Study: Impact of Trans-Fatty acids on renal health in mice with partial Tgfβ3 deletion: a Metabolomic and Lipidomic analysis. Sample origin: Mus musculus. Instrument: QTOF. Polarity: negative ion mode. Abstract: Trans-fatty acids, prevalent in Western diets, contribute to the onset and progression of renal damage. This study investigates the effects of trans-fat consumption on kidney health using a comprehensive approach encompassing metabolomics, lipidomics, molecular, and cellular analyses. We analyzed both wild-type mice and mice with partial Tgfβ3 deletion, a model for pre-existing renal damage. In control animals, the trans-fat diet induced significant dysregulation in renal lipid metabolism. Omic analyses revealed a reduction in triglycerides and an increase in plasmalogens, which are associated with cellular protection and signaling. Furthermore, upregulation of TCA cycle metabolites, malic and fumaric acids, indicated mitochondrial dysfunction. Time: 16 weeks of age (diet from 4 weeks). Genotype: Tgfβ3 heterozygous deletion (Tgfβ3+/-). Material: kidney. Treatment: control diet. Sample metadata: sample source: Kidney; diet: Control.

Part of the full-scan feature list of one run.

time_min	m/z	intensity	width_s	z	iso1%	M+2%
14.43	914.447	1.3e3	19	-	-	-
14.43	817.497	1.3e3	18	-	-	-
14.43	923.499	1.3e3	28	-	-	-
14.43	878.505	1.2e3	25	1	79	-
14.43	977.436	1.2e3	22	-	-	-
14.45	900.499	4.9e3	20	1	55	-
14.45	1045.935	2.2e3	212	-	-	-
14.45	831.528	1.8e3	30	-	-	-
14.45	951.489	1.1e3	22	-	-	-
14.46	834.629	2.5e3	15	-	-	-
14.48	846.435	3.2e3	24	1	85	-
14.48	845.553	3.0e3	18	-	-	-
14.48	912.455	1.9e3	19	1	59	-
14.48	978.440	1.8e3	19	-	-	-
14.48	968.485	1.1e3	28	-	-	-
14.53	977.530	3.2e3	18	1	61	-
14.53	976.505	2.1e3	34	-	-	-
14.55	1009.473	1.1e3	19	1	59	-
14.56	929.533	1.9e3	16	-	-	-
14.58	849.558	1.2e3	34	-	-	-
14.60	776.533	4.4e3	10	1	55	-
14.60	1005.519	1.5e3	29	-	-	-
14.61	984.468	3.5e3	13	-	-	-
14.61	986.479	2.5e3	16	-	-	-
14.61	890.559	1.2e3	20	-	-	-
14.63	991.037	3.8e3	11	2	116	-
14.63	1030.474	2.5e3	18	1	60	23
14.65	864.570	4.9e3	15	1	47	-
14.65	796.521	4.6e3	17	-	-	-
14.65	1053.460	2.0e3	15	1	66	47
14.65	975.515	1.7e3	17	-	-	-
14.65	798.552	1.6e3	22	1	61	-
14.65	1014.041	1.5e3	11	1	63	-
14.66	985.473	5.2e3	15	-	-	-
14.66	882.488	3.5e3	12	1	61	-
14.66	1016.500	2.6e3	16	1	58	-
14.66	876.480	1.2e3	11	-	-	-
14.68	892.442	4.6e3	12	1	52	-
14.68	1021.523	3.3e3	15	1	57	-
14.68	884.587	2.3e3	13	-	-	-
